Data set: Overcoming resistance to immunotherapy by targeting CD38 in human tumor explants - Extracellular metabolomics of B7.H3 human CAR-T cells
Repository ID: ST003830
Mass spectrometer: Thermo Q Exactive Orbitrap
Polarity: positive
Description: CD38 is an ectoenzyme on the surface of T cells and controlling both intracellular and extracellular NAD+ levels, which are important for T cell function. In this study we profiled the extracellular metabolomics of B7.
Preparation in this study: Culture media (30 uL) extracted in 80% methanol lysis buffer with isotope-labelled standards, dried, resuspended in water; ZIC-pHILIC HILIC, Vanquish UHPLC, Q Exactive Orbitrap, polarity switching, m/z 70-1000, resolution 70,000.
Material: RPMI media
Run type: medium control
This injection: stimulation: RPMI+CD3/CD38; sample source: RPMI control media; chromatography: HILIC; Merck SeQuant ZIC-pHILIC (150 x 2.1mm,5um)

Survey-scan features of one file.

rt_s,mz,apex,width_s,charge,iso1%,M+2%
953,236.124,4.3e5,30,-,-,-
953,141.051,3.6e5,194,-,-,-
954,309.129,2.3e6,5,-,-,-
954,132.066,8.7e5,190,-,-,-
954,342.140,5.4e5,6,-,-,-
954,180.087,4.2e5,190,-,-,-
960,114.092,2.2e6,157,-,-,-
966,337.172,2.3e6,8,1,13,-
966,168.139,6.3e5,189,-,-,-
967,171.113,3.2e6,20,-,-,-
979,176.103,6.8e5,26,-,-,-
983,151.601,1.2e6,25,-,-,-
985,261.121,3.6e5,128,-,-,-
986,309.129,5.9e5,12,-,-,-
997,133.105,5.0e5,174,-,-,-
998,272.113,5.3e5,177,-,-,-
1003,239.139,1.6e6,187,-,-,-
1004,172.133,2.9e6,188,-,-,-
1004,158.154,6.3e5,204,-,-,-
1005,143.040,9.5e5,169,-,-,-
1012,163.072,2.1e6,26,1,7,-
1018,290.124,1.9e6,131,-,-,-
1018,300.645,1.3e6,149,-,-,-
1031,194.085,4.8e5,202,-,-,-
1038,88.076,1.4e6,191,1,5,-
1038,135.077,9.2e5,19,-,-,-
1038,132.077,5.7e5,5,-,-,-
1038,105.066,5.0e5,25,-,-,-
1038,148.061,4.7e5,38,-,-,-
1038,128.107,4.4e5,182,-,-,-
1040,544.247,1.1e6,20,1,19,5
1041,263.146,2.9e6,15,1,10,-
1041,526.237,1.3e6,26,-,-,-
1041,600.284,4.1e5,49,-,-,-
1043,194.115,1.3e6,13,-,-,-
1046,144.928,7.7e5,37,-,-,-
1046,140.972,5.5e5,9,-,-,-
1046,180.964,5.0e5,14,-,-,-
1046,186.944,4.5e5,27,-,-,-
1047,583.276,6.3e5,18,-,-,-
1049,234.077,1.5e6,23,-,-,-
1052,234.903,1.1e6,34,-,-,-
1052,340.903,4.8e5,8,-,-,-
1054,128.971,7.2e5,10,-,-,-
1054,212.033,7.2e5,34,-,-,-
1054,168.939,5.9e5,34,-,-,-
1055,292.876,5.0e5,27,-,-,-
1056,128.961,2.0e6,21,-,-,-
1056,128.992,1.5e6,11,-,-,-
1056,426.868,9.1e5,26,-,-,-
1056,235.012,4.1e5,25,-,-,-
1056,407.189,3.8e5,13,-,-,-
1056,969.779,3.8e5,10,-,-,-
1057,727.821,1.7e6,22,-,-,-
1057,855.766,9.7e5,21,-,-,-
1057,404.887,8.2e5,30,-,-,-
1057,783.778,7.4e5,23,-,-,-
1057,751.774,7.0e5,24,-,-,-
1057,616.815,5.9e5,22,-,-,-
1057,572.805,5.8e5,21,-,-,-
1057,248.931,5.5e5,27,-,-,-
1057,845.275,5.3e5,19,-,-,-
1057,959.757,5.0e5,25,-,-,-
1057,442.876,4.7e5,25,-,-,-
1057,896.286,4.3e5,10,-,-,-
1057,130.086,4.2e5,132,-,-,-
1057,938.277,4.1e5,6,-,-,-
1057,209.973,4.0e5,32,-,-,-
1058,844.775,2.8e6,24,-,-,-
1058,778.830,2.1e6,27,-,-,-
1058,864.785,2.0e6,21,1,28,-
1058,769.812,1.9e6,25,-,-,-
1058,643.838,1.1e6,21,-,-,-
1058,358.918,1.1e6,30,-,-,-
1058,793.765,8.2e5,21,-,-,-
1058,739.815,7.7e5,23,-,-,-
1058,812.305,7.3e5,14,-,-,-
1058,854.295,6.3e5,19,-,-,-
1058,128.935,5.7e5,11,-,-,-
1058,765.741,5.5e5,25,-,-,-
1058,678.770,5.2e5,26,-,-,-
1058,559.856,5.1e5,18,-,-,-
1058,550.870,5.0e5,14,-,-,-
1058,770.312,4.5e5,22,-,-,-
1058,413.266,3.8e5,31,-,-,-
1058,686.331,3.6e5,10,-,-,-
1059,694.848,2.9e6,26,1,15,-
1059,780.803,2.0e6,24,-,-,-
1059,634.820,1.3e6,18,-,-,-
1059,946.793,8.8e5,22,-,-,-
1059,539.848,8.6e5,14,-,-,-
1059,656.802,8.4e5,21,-,-,-
1060,105.042,2.5e6,22,-,-,-
1060,610.865,2.4e6,26,-,-,-
1060,853.794,2.2e6,21,-,-,-
1060,875.776,2.0e6,22,-,-,-
1060,791.794,1.6e6,23,-,-,-
1060,707.811,1.6e6,24,-,-,-
1060,842.803,1.2e6,15,-,-,-
1060,917.767,1.1e6,16,-,-,-
1060,106.972,1.0e6,34,-,-,-
1060,561.828,1.0e6,16,-,-,-
1060,740.785,8.7e5,15,-,-,-
1060,601.847,8.3e5,19,-,-,-
1060,948.766,7.8e5,22,-,-,-
1060,519.839,7.2e5,23,-,-,-
1060,823.295,5.8e5,23,-,-,-
1060,750.303,5.4e5,17,2,61,-
1060,104.008,5.2e5,23,-,-,-
1060,939.748,5.2e5,22,-,-,-
1060,72.758,4.7e5,27,-,-,-
1060,186.957,4.6e5,34,-,-,-
1060,75.201,3.8e5,25,-,-,-
1060,528.856,3.7e5,16,-,-,-
1060,907.276,3.7e5,7,-,-,-
1060,846.746,3.6e5,10,-,-,-
1062,742.758,3.4e6,24,1,10,-
1062,698.766,3.3e6,25,-,-,-
1062,928.759,2.9e6,24,1,14,-
1062,242.284,2.3e6,30,-,-,-
1062,802.784,1.6e6,17,-,-,-
1062,749.802,1.5e6,23,1,22,-
1062,990.758,1.3e6,24,-,-,-
1062,623.829,1.2e6,22,-,-,-
1062,866.726,1.1e6,19,-,-,-
1062,866.759,1.1e6,19,-,-,-
1062,685.829,1.1e6,25,-,-,-
1062,170.950,1.0e6,34,-,-,-
1062,667.793,9.6e5,16,-,-,-
1062,603.820,9.5e5,17,-,-,-
1062,937.777,9.2e5,16,-,-,-
1062,526.832,8.7e5,25,-,-,-
1062,102.974,8.2e5,27,-,-,-
1062,317.916,8.0e5,19,-,-,-
1062,583.811,7.9e5,22,-,-,-
1062,477.846,6.7e5,7,-,-,-
1062,292.921,5.7e5,16,-,-,-
1062,761.294,5.0e5,9,-,-,-
1062,442.901,4.8e5,27,-,-,-
1062,803.285,4.7e5,5,-,-,-
1062,834.287,4.6e5,18,-,-,-
1062,740.816,4.0e5,24,-,-,-
1062,73.196,3.5e5,25,-,-,-
1063,826.740,3.4e6,23,-,-,-
1063,665.821,1.6e6,24,-,-,-
1063,950.739,1.1e6,22,-,-,-
1063,870.702,9.9e5,21,-,-,-
1063,128.963,9.9e5,19,-,-,-
1063,711.756,6.1e5,24,-,-,-
1063,762.765,5.6e5,19,-,-,-
1063,792.295,5.2e5,14,-,-,-
1063,497.856,4.1e5,19,-,-,-
1064,398.885,3.6e6,29,-,-,-
1064,274.895,1.5e6,31,-,-,-
1064,729.793,1.1e6,15,-,-,-
1064,813.776,1.0e6,17,-,-,-
1064,499.828,1.0e6,18,-,-,-
1064,340.860,9.3e5,29,-,-,-
1064,320.904,7.6e5,30,-,-,-
1064,848.719,7.3e5,23,-,-,-
1064,888.740,6.2e5,14,1,61,-
1064,656.833,6.0e5,23,-,-,-
1064,926.785,5.5e5,24,-,-,-
1064,865.286,5.0e5,21,-,-,-
1064,142.967,4.3e5,31,-,-,-
1064,887.268,4.0e5,10,-,-,-
1064,70.754,3.9e5,25,-,-,-
1065,381.878,3.2e6,30,-,-,-
1065,968.777,2.5e6,24,-,-,-
1065,464.859,2.0e6,23,-,-,-
1065,811.804,1.9e6,22,-,-,-
1065,403.886,1.6e6,26,-,-,-
1065,128.915,1.6e6,7,-,-,-
1065,234.930,1.5e6,22,-,-,-
1065,932.704,1.3e6,24,-,-,-
1065,895.785,1.2e6,24,-,-,-
1065,954.686,1.1e6,25,-,-,-
1065,234.928,1.1e6,21,-,-,-
1065,615.814,1.1e6,19,-,-,-
1065,823.797,1.0e6,22,1,34,-
1065,862.811,9.8e5,18,-,-,-
1065,340.903,8.3e5,25,-,-,-
1065,549.869,7.7e5,29,-,-,-
1065,876.276,7.7e5,15,-,-,-
1065,550.839,7.2e5,22,-,-,-
1065,815.748,6.0e5,19,-,-,-
1065,243.287,5.8e5,13,-,-,-
1065,446.879,5.3e5,14,-,-,-
1065,721.778,4.9e5,23,-,-,-
1065,822.742,4.8e5,23,-,-,-
1065,802.817,4.6e5,15,-,-,-
1065,722.778,4.5e5,24,-,-,-
1065,381.904,4.5e5,26,-,-,-
1065,979.766,4.3e5,11,-,-,-
1066,425.868,1.6e6,27,-,-,-
1066,833.785,1.6e6,26,-,-,-
1066,696.821,1.5e6,24,-,-,-
1066,605.792,1.4e6,14,-,-,-
1066,771.784,1.4e6,23,-,-,-
1066,625.788,8.9e5,21,-,-,-
